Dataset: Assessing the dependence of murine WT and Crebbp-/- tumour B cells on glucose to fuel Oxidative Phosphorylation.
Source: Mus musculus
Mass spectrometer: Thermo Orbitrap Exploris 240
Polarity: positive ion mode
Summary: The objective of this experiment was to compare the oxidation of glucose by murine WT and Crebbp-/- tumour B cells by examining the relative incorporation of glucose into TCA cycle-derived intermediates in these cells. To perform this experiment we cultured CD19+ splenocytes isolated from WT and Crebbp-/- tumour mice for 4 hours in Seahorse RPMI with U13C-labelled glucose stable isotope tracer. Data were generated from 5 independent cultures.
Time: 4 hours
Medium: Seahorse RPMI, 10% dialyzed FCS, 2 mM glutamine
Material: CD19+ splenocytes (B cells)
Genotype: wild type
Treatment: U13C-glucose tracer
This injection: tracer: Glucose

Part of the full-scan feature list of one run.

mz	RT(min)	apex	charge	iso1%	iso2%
100.076	10.51	5.0e6	-	-	-
104.071	10.57	3.4e6	-	-	-
234.077	10.63	1.7e6	-	-	-
104.071	10.73	3.8e6	-	-	-
171.113	10.73	2.8e6	-	-	-
112.087	10.73	1.2e6	-	-	-
164.128	10.78	1.5e6	-	-	-
194.085	10.89	9.1e5	-	-	-
100.076	10.92	5.1e6	-	-	-
104.071	11.00	3.5e6	-	-	-
100.076	11.08	4.8e6	-	-	-
171.113	11.10	3.1e6	-	-	-
214.091	11.10	2.0e6	-	-	-
194.118	11.10	1.6e6	-	-	-
95.061	11.10	9.9e5	-	-	-
194.085	11.10	8.9e5	-	-	-
104.071	11.26	3.4e6	-	-	-
194.118	11.26	1.2e6	-	-	-
100.076	11.30	5.0e6	-	-	-
104.071	11.30	3.5e6	-	-	-
214.091	11.34	1.6e6	-	-	-
194.118	11.34	1.4e6	-	-	-
100.076	11.42	5.0e6	-	-	-
100.076	11.48	5.0e6	-	-	-
104.071	11.58	3.3e6	-	-	-
234.077	11.59	2.5e6	-	-	-
214.091	11.61	1.6e6	-	-	-
194.118	11.61	1.3e6	-	-	-
104.071	11.64	3.3e6	-	-	-
104.071	11.70	3.3e6	-	-	-
171.113	11.79	2.6e6	-	-	-
214.091	11.88	1.6e6	-	-	-
100.076	11.90	5.4e6	-	-	-
234.077	11.93	2.8e6	-	-	-
104.071	11.96	3.3e6	-	-	-
194.118	11.96	1.3e6	-	-	-
194.118	12.08	1.5e6	-	-	-
194.085	12.08	9.3e5	-	-	-
171.113	12.09	2.9e6	-	-	-
214.091	12.09	1.8e6	-	-	-
100.076	12.11	5.1e6	-	-	-
100.076	12.19	4.9e6	-	-	-
104.071	12.22	3.0e6	-	-	-
100.076	12.27	5.1e6	-	-	-
234.077	12.27	3.0e6	-	-	-
194.118	12.29	1.4e6	-	-	-
194.085	12.47	8.8e5	-	-	-
175.119	12.48	1.6e7	1	6	-
100.076	12.50	5.5e6	-	-	-
175.119	12.58	3.3e7	1	7	-
386.207	12.58	1.9e6	1	14	4
202.078	12.61	1.3e6	-	-	-
176.122	12.64	1.8e6	1	3	-
214.091	12.69	1.6e6	-	-	-
176.122	12.69	1.4e6	1	4	-
104.071	12.76	2.6e6	-	-	-
194.118	12.79	1.2e6	-	-	-
104.071	12.82	2.7e6	-	-	-
100.076	12.85	5.4e6	-	-	-
171.113	12.89	2.4e6	-	-	-
234.077	12.97	3.1e6	-	-	-
214.091	12.97	1.6e6	-	-	-
194.118	13.02	1.2e6	-	-	-
104.071	13.05	2.8e6	-	-	-
100.076	13.06	5.6e6	-	-	-
104.071	13.11	2.6e6	-	-	-
171.113	13.11	2.6e6	-	-	-
214.091	13.11	1.8e6	-	-	-
194.118	13.11	1.3e6	-	-	-
194.085	13.11	8.8e5	-	-	-
100.076	13.16	5.5e6	-	-	-
234.077	13.21	3.4e6	-	-	-
104.071	13.22	2.6e6	-	-	-
194.118	13.22	1.2e6	-	-	-
104.071	13.32	2.5e6	-	-	-
171.113	13.34	2.3e6	-	-	-
234.077	13.35	3.3e6	-	-	-
104.071	13.50	2.7e6	-	-	-
112.087	13.50	1.3e6	-	-	-
194.118	13.50	1.2e6	-	-	-
95.061	13.50	9.1e5	-	-	-
214.091	13.52	1.7e6	-	-	-
234.077	13.58	3.3e6	-	-	-
100.076	13.70	5.5e6	-	-	-
100.076	13.73	5.6e6	-	-	-
214.091	13.73	1.6e6	-	-	-
112.087	13.73	1.1e6	-	-	-
104.071	13.75	2.4e6	-	-	-
194.118	13.75	1.2e6	-	-	-
100.076	13.86	5.6e6	-	-	-
234.077	13.86	3.5e6	-	-	-
194.118	13.87	1.2e6	-	-	-
214.091	13.92	1.5e6	1	9	-
194.085	13.92	8.9e5	-	-	-
234.077	14.05	3.6e6	-	-	-
214.091	14.05	1.7e6	-	-	-
100.076	14.17	5.5e6	-	-	-
194.118	14.20	1.1e6	-	-	-
234.077	14.28	3.6e6	-	-	-
104.071	14.28	2.1e6	-	-	-
202.078	14.30	1.4e6	-	-	-
214.091	14.35	1.6e6	-	-	-
194.118	14.35	1.2e6	-	-	-
112.087	14.35	1.1e6	-	-	-
100.076	14.49	5.6e6	-	-	-
234.077	14.49	3.8e6	-	-	-
104.071	14.49	2.0e6	-	-	-
194.118	14.51	1.2e6	-	-	-
194.085	14.51	9.6e5	-	-	-
171.113	14.53	2.3e6	-	-	-
214.091	14.53	1.8e6	-	-	-
214.091	14.58	1.5e6	-	-	-
194.118	14.58	1.2e6	-	-	-
194.085	14.59	8.7e5	-	-	-
100.076	14.64	5.8e6	-	-	-
234.077	14.64	4.1e6	1	8	5
234.077	14.76	3.7e6	-	-	-
112.087	14.82	1.1e6	-	-	-
128.954	14.89	1.5e6	-	-	-
194.118	14.90	1.2e6	-	-	-
100.076	14.97	5.7e6	1	6	-
128.954	15.01	6.0e6	-	-	-
100.076	15.01	5.8e6	1	6	-
100.076	15.09	5.6e6	-	-	-
202.078	15.15	1.8e6	-	-	-
128.954	15.20	7.6e7	1	1	1
318.900	15.20	1.4e7	1	3	2
526.884	15.20	5.5e6	1	9	4
380.901	15.20	4.1e6	1	5	3
252.928	15.20	3.8e6	1	3	2
716.830	15.20	3.3e6	1	9	5
486.839	15.20	2.2e6	1	6	3
694.848	15.20	1.9e6	1	9	6
358.893	15.20	1.7e6	1	4	-
738.812	15.20	1.3e6	1	14	6
884.795	15.20	1.1e6	1	18	8
234.918	15.21	5.9e7	1	2	1
274.910	15.21	3.8e7	1	2	2
168.946	15.21	3.2e7	1	1	1
340.882	15.21	1.7e7	1	4	2
380.875	15.21	8.1e6	1	4	2
402.883	15.21	7.9e6	1	5	3
424.865	15.21	6.5e6	1	5	3
446.847	15.21	5.7e6	1	5	3
486.865	15.21	5.0e6	1	7	4
296.918	15.21	5.0e6	1	4	3
548.866	15.21	3.9e6	1	8	4
632.848	15.21	3.9e6	1	8	4
464.883	15.21	3.8e6	1	7	4
570.847	15.21	3.5e6	1	8	4
208.939	15.21	3.3e6	1	1	2
654.830	15.21	2.7e6	1	9	5
800.813	15.21	2.5e6	1	11	5
508.847	15.21	2.5e6	1	7	4
610.866	15.21	1.8e6	1	10	9
676.812	15.21	1.7e6	1	9	6
822.795	15.21	1.0e6	1	13	-
592.829	15.23	1.9e6	1	9	4
552.811	15.23	1.9e6	1	7	-
202.078	15.23	1.7e6	-	-	-
530.829	15.23	1.5e6	1	7	-
778.831	15.23	1.3e6	1	14	6
614.811	15.23	1.2e6	1	8	5
698.794	15.23	9.4e5	1	8	-
212.936	15.23	9.3e5	-	-	-
128.954	15.24	7.4e7	1	1	1
100.076	15.27	5.7e6	-	-	-
100.076	15.32	5.7e6	-	-	-
128.954	15.33	3.3e7	-	-	-
100.076	15.38	5.7e6	-	-	-
171.113	15.38	1.5e6	-	-	-
128.954	15.43	6.5e6	-	-	-
144.927	15.43	9.4e5	-	-	-
100.076	15.47	5.7e6	-	-	-
171.113	15.47	1.6e6	-	-	-
250.892	15.47	1.1e6	-	-	-
144.927	15.49	1.4e6	-	-	-
160.901	15.51	1.3e6	-	-	-
171.113	15.55	1.7e6	-	-	-
78.956	15.57	1.1e6	-	-	-
160.901	15.58	2.6e6	1	1	17
176.875	15.58	1.9e6	-	-	-
100.076	15.62	5.7e6	-	-	-
94.930	15.62	1.8e6	-	-	-
250.051	15.66	3.9e6	1	8	5
100.076	15.74	5.8e6	-	-	-
171.113	15.74	1.8e6	-	-	-
112.087	15.74	9.7e5	-	-	-
171.113	15.88	1.9e6	-	-	-
100.076	15.94	5.7e6	-	-	-
171.113	15.94	1.9e6	-	-	-
171.113	16.02	1.9e6	-	-	-
100.076	16.09	5.7e6	-	-	-
234.077	16.19	3.7e6	-	-	-
214.091	16.29	1.7e6	1	8	-
171.113	16.32	2.1e6	-	-	-
194.118	16.32	1.2e6	-	-	-
194.085	16.37	9.4e5	-	-	-
171.113	16.49	2.1e6	-	-	-
112.087	16.57	1.0e6	-	-	-
104.071	16.59	1.7e6	-	-	-
194.118	16.62	1.1e6	-	-	-
171.113	16.64	2.1e6	-	-	-
194.085	16.64	1.0e6	-	-	-
100.076	16.67	5.7e6	-	-	-
234.077	16.73	4.6e6	-	-	-
214.091	16.73	1.9e6	1	8	-
194.085	16.82	1.1e6	-	-	-
100.076	16.86	5.8e6	-	-	-
212.099	16.93	1.1e6	-	-	-
100.076	16.98	6.1e6	-	-	-
194.085	16.98	1.2e6	-	-	-
445.165	17.01	1.0e6	-	-	-
234.077	17.11	4.4e6	-	-	-
214.091	17.11	2.0e6	-	-	-
104.071	17.11	1.6e6	-	-	-
194.085	17.11	1.2e6	-	-	-
194.118	17.11	1.0e6	-	-	-
100.076	17.14	6.0e6	-	-	-
202.078	17.28	1.4e6	-	-	-
100.076	17.31	6.0e6	-	-	-
234.077	17.31	4.5e6	-	-	-
214.091	17.31	2.2e6	-	-	-
212.099	17.32	9.3e5	-	-	-
234.077	17.46	4.4e6	1	9	1
194.085	17.46	1.2e6	-	-	-
100.076	17.52	6.1e6	-	-	-
104.071	17.54	1.6e6	-	-	-
194.085	17.54	1.3e6	-	-	-
194.118	17.59	1.1e6	-	-	-
100.076	17.61	6.1e6	-	-	-
214.091	17.66	2.5e6	-	-	-
171.113	17.70	2.3e6	-	-	-
234.077	17.72	4.3e6	-	-	-
194.085	17.77	1.3e6	-	-	-
100.076	17.80	6.2e6	-	-	-
194.118	17.99	1.1e6	-	-	-
104.071	18.00	1.5e6	-	-	-
271.143	18.02	1.4e6	1	9	6
171.113	18.10	2.5e6	-	-	-
100.076	18.20	6.0e6	-	-	-
194.085	18.20	1.3e6	-	-	-
100.076	18.25	6.2e6	-	-	-
214.091	18.27	2.4e6	-	-	-
214.091	18.32	2.5e6	-	-	-
194.118	18.32	1.0e6	-	-	-
104.071	18.33	1.5e6	-	-	-
100.076	18.40	6.2e6	-	-	-
212.095	18.42	5.4e7	1	8	1
194.085	18.43	1.3e6	-	-	-
171.113	18.45	2.4e6	-	-	-
104.071	18.47	1.6e6	-	-	-
194.085	18.53	1.2e6	-	-	-
104.071	18.55	1.5e6	-	-	-
100.076	18.62	6.1e6	-	-	-
234.077	18.62	3.3e6	-	-	-
214.091	18.62	2.4e6	1	8	-
100.076	18.65	6.0e6	-	-	-
234.077	18.67	3.1e6	-	-	-
214.091	18.68	2.2e6	1	8	-
194.118	18.68	8.8e5	-	-	-
100.076	18.70	6.1e6	-	-	-
194.085	18.72	1.1e6	-	-	-
104.071	18.83	1.4e6	-	-	-
104.071	18.90	1.4e6	-	-	-
100.076	19.07	6.2e6	-	-	-
234.077	19.10	4.6e6	-	-	-
194.085	19.10	1.0e6	-	-	-
194.118	19.10	8.9e5	-	-	-
228.196	19.11	2.5e6	-	-	-
234.077	19.16	4.8e6	-	-	-
104.071	19.18	1.7e6	-	-	-
276.196	19.23	3.0e6	1	18	2
383.218	19.23	1.4e6	1	19	-
338.342	19.23	1.2e6	-	-	-
405.200	19.23	1.1e6	1	21	-
228.196	19.24	3.8e6	1	14	-
95.061	19.30	9.8e5	-	-	-
175.123	19.32	1.3e6	-	-	-
164.143	19.32	1.1e6	1	12	-
100.076	19.37	4.9e6	-	-	-
100.076	19.48	4.8e6	-	-	-
100.076	19.54	4.9e6	-	-	-
171.113	19.58	1.9e6	-	-	-
175.123	19.59	1.0e6	-	-	-
100.076	19.66	4.9e6	-	-	-
171.113	19.66	1.9e6	-	-	-
175.123	19.67	1.1e6	-	-	-
100.076	19.74	5.1e6	-	-	-
171.113	19.75	2.0e6	-	-	-
175.123	19.80	1.3e6	-	-	-
147.092	19.80	8.8e5	-	-	-
147.092	20.04	1.2e6	-	-	-
202.078	20.14	1.3e6	-	-	-
100.076	20.19	5.3e6	-	-	-
147.092	20.19	1.2e6	-	-	-
85.076	20.20	1.3e6	1	4	-
175.123	20.25	1.6e6	-	-	-
171.113	20.26	2.2e6	-	-	-
202.078	20.34	1.3e6	-	-	-
85.076	20.42	1.0e6	-	-	-
100.076	20.47	5.6e6	-	-	-
175.123	20.52	1.7e6	-	-	-
147.092	20.52	1.3e6	-	-	-
171.113	20.58	2.4e6	-	-	-
104.071	20.63	1.3e6	-	-	-
85.076	20.64	1.5e6	-	-	-
175.123	20.79	1.7e6	-	-	-
104.071	20.80	1.3e6	-	-	-
202.078	20.80	1.3e6	-	-	-
100.076	20.82	5.8e6	-	-	-
85.076	20.82	1.4e6	-	-	-
147.092	20.83	1.3e6	-	-	-
104.071	20.91	1.3e6	-	-	-
175.123	20.98	1.6e6	-	-	-
85.076	20.98	1.3e6	1	4	-
100.076	21.15	5.7e6	-	-	-
315.301	21.23	1.5e6	1	20	2
171.113	21.31	3.1e6	-	-	-
175.123	21.37	1.6e6	-	-	-
85.076	21.43	9.2e5	-	-	-
100.076	21.55	5.7e6	-	-	-
171.113	21.72	4.2e6	-	-	-
100.076	21.77	5.5e6	-	-	-
171.113	21.83	3.1e6	-	-	-
175.123	21.97	1.4e6	-	-	-
100.076	22.07	5.2e6	-	-	-
85.076	22.07	1.2e6	-	-	-
100.076	22.15	5.3e6	-	-	-
171.113	22.15	3.3e6	-	-	-
100.076	22.23	5.3e6	-	-	-
100.076	22.26	5.2e6	-	-	-
171.113	22.27	3.3e6	-	-	-
104.071	22.27	1.9e6	-	-	-
171.113	22.38	3.4e6	-	-	-
147.092	22.43	1.0e6	-	-	-
100.076	22.45	5.4e6	-	-	-
104.071	22.46	1.9e6	-	-	-
175.123	22.46	1.4e6	-	-	-
85.076	22.53	1.1e6	-	-	-
171.113	22.54	3.4e6	-	-	-
100.076	22.59	5.1e6	-	-	-
234.077	22.59	2.1e6	-	-	-
85.076	22.73	9.5e5	-	-	-
100.076	22.80	5.4e6	-	-	-
175.123	22.80	1.3e6	-	-	-
147.092	22.80	9.6e5	-	-	-
171.113	22.89	3.5e6	-	-	-
104.071	22.89	2.1e6	-	-	-
214.091	22.89	8.9e5	-	-	-
171.113	22.97	3.4e6	-	-	-
